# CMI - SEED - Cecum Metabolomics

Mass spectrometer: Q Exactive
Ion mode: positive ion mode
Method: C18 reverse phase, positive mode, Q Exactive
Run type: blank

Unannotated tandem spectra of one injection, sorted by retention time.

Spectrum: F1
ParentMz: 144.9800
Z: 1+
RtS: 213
mz: [121.9660, 62.9294, 103.9554, 144.9821]
int: [999, 205, 166, 39]

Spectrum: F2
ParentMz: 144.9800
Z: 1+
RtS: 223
mz: [121.9659, 62.9293, 103.9555, 144.9826]
int: [999, 213, 140, 43]

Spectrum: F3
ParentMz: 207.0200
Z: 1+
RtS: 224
mz: [115.9639, 133.9745, 184.0013, 165.9906, 116.9715]
int: [999, 325, 100, 46, 36]

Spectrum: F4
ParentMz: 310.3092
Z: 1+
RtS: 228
mz: [310.3080, 246.9765, 264.9875, 142.9549, 160.9659, 245.9823, 246.2000, 137.1065, 264.7281, 290.9264, 253.1855]
int: [999, 433, 190, 67, 54, 47, 37, 33, 33, 33, 30]

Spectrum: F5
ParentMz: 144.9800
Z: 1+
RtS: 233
mz: [121.9659, 62.9293, 103.9555, 144.9825, 120.9652]
int: [999, 190, 125, 40, 37]

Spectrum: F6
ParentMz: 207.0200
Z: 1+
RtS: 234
mz: [115.9639, 133.9743, 184.0010, 165.9908]
int: [999, 245, 99, 83]

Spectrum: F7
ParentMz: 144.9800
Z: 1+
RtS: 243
mz: [121.9659, 62.9294, 103.9554, 144.9818]
int: [999, 211, 144, 64]

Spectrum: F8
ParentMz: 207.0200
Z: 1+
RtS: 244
mz: [115.9640, 133.9745, 184.0017, 165.9903]
int: [999, 245, 120, 45]

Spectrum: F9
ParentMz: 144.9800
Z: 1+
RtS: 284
mz: [121.9659, 62.9294, 103.9552, 144.9817]
int: [999, 176, 121, 36]

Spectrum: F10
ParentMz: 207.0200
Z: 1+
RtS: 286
mz: [115.9639, 133.9745, 184.0013, 165.9905]
int: [999, 253, 140, 48]

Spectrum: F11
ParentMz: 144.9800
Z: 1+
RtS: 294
mz: [121.9659, 62.9294, 103.9554, 144.9820]
int: [999, 178, 143, 31]

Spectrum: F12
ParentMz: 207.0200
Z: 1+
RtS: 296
mz: [115.9638, 133.9743, 184.0014, 165.9907, 116.9722, 156.9906]
int: [999, 304, 106, 78, 75, 48]

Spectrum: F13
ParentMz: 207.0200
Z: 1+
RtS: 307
mz: [115.9639, 133.9743, 184.0012, 165.9910, 156.9902, 116.9715]
int: [999, 232, 102, 33, 32, 31]

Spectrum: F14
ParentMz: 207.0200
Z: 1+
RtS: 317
mz: [115.9638, 133.9745, 184.0014, 165.9910]
int: [999, 332, 104, 43]

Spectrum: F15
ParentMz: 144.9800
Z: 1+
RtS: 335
mz: [121.9660, 62.9294, 103.9558, 120.9649]
int: [999, 156, 120, 76]

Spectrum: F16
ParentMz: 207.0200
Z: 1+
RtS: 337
mz: [115.9640, 133.9745, 184.0015, 165.9910, 156.9904]
int: [999, 270, 112, 102, 36]

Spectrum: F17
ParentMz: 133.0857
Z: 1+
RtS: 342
mz: [89.0596, 89.0019, 98.0073, 117.9593, 90.0006, 91.0538, 127.0056, 117.9809, 56.9980]
int: [999, 330, 185, 166, 55, 44, 40, 33, 32]

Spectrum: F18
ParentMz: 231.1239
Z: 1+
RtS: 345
mz: [231.1216, 189.1134, 150.0664, 148.0867, 149.0709, 149.0828, 107.0605, 190.0972, 188.1187, 150.0773, 190.1107, 214.0974, 172.0877, 191.0927, 189.0771, 217.7784, 190.1347, 68.0136, 183.1699, 74.9883]
int: [999, 407, 271, 195, 166, 127, 122, 120, 102, 72, 65, 62, 52, 36, 34, 32, 30, 29, 28, 23]

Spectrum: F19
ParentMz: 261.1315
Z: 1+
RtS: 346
mz: [261.1304, 202.0971, 203.0922, 219.1230, 137.0828, 136.0867, 166.8227]
int: [999, 111, 46, 23, 23, 22, 20]

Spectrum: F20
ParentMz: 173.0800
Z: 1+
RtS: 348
mz: [173.0793, 149.9403, 90.9031, 131.9296, 145.0757, 118.9671, 146.0714, 133.0760, 150.9414, 132.0811, 158.0838, 167.9508, 133.0879]
int: [999, 240, 92, 71, 13, 12, 10, 10, 9, 9, 8, 8, 7]

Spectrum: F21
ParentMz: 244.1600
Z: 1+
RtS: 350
mz: [186.1026, 162.1024, 185.1073, 202.1328, 162.1285, 162.0650, 204.0744, 131.8711, 209.8268, 143.9331]
int: [999, 783, 369, 321, 205, 185, 177, 175, 172, 168]

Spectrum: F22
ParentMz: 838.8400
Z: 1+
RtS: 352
mz: [226.9513, 158.9639, 90.9765, 362.9262, 819.2944, 323.1756, 418.7876, 617.1943, 213.1486, 364.8466, 72.8772, 92.9216]
int: [999, 814, 607, 107, 85, 68, 67, 67, 65, 64, 63, 59]

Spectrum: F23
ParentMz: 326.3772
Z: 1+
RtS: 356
mz: [326.3778, 261.8951, 233.9003, 80.9477, 64.0173, 68.9871, 74.0053]
int: [999, 211, 118, 71, 53, 43, 42]

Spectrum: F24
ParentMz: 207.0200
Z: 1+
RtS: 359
mz: [115.9638, 133.9743, 184.0012, 165.9906, 116.9722, 113.9635, 156.9903]
int: [999, 266, 103, 73, 44, 38, 36]

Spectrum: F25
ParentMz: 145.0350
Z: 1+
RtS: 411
mz: [122.0191, 84.9597, 121.9661, 97.0074, 126.9554, 78.9970]
int: [999, 157, 144, 60, 36, 32]

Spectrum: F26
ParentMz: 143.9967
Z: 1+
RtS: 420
mz: [84.9597, 122.0191, 120.0235, 102.9702, 97.0074, 121.9661, 78.9972, 120.9812, 102.9481]
int: [999, 512, 416, 156, 107, 101, 46, 40, 38]

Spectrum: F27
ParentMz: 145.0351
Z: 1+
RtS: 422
mz: [122.0191, 84.9597, 121.9660, 97.0077]
int: [999, 145, 122, 108]

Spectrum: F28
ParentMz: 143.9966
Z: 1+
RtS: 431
mz: [84.9597, 122.0190, 120.0234, 102.9702, 97.0075, 121.9657, 102.9481, 78.9972]
int: [999, 509, 431, 142, 120, 76, 45, 44]

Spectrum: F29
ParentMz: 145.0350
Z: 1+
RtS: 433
mz: [122.0190, 84.9597, 121.9659, 97.0074]
int: [999, 197, 127, 79]

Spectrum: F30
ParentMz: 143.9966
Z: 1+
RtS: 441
mz: [84.9596, 122.0190, 120.0233, 102.9701, 97.0074, 121.9664, 78.9970, 120.9806]
int: [999, 485, 451, 183, 116, 75, 44, 40]

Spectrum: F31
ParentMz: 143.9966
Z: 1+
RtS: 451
mz: [84.9596, 120.0233, 122.0190, 102.9700, 97.0074, 121.9658, 78.9972]
int: [999, 481, 433, 146, 145, 76, 53]

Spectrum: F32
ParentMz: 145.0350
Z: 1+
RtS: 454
mz: [122.0190, 84.9596, 121.9659, 97.0074, 104.0086]
int: [999, 154, 121, 69, 37]

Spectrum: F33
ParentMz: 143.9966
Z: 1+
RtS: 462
mz: [84.9596, 122.0189, 120.0233, 102.9700, 97.0074, 121.9659, 102.0129]
int: [999, 491, 419, 161, 134, 63, 51]

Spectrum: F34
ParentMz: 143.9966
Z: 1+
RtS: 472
mz: [84.9597, 122.0191, 120.0234, 102.9700, 97.0074, 121.9660, 78.9971]
int: [999, 471, 419, 121, 107, 70, 41]

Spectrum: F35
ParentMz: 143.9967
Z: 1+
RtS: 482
mz: [84.9597, 122.0192, 120.0235, 102.9702, 97.0075, 121.9663, 102.0131, 78.9970, 120.9806]
int: [999, 493, 481, 180, 165, 66, 61, 48, 44]

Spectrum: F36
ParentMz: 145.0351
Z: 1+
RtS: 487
mz: [122.0191, 84.9597, 121.9660, 97.0076]
int: [999, 170, 112, 93]

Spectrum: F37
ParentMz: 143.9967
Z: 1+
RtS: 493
mz: [84.9597, 122.0191, 120.0234, 102.9701, 97.0075, 121.9661, 120.9806]
int: [999, 574, 539, 183, 146, 78, 53]

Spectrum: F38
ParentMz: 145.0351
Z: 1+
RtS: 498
mz: [122.0191, 84.9597, 121.9659, 97.0076, 78.9976]
int: [999, 210, 136, 90, 44]

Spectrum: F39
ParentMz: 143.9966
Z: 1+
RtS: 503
mz: [84.9597, 122.0191, 120.0235, 102.9701, 97.0075, 121.9665, 102.0132]
int: [999, 483, 434, 170, 147, 62, 49]

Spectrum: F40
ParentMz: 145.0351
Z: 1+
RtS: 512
mz: [122.0190, 84.9597, 121.9659, 97.0078]
int: [999, 199, 128, 74]
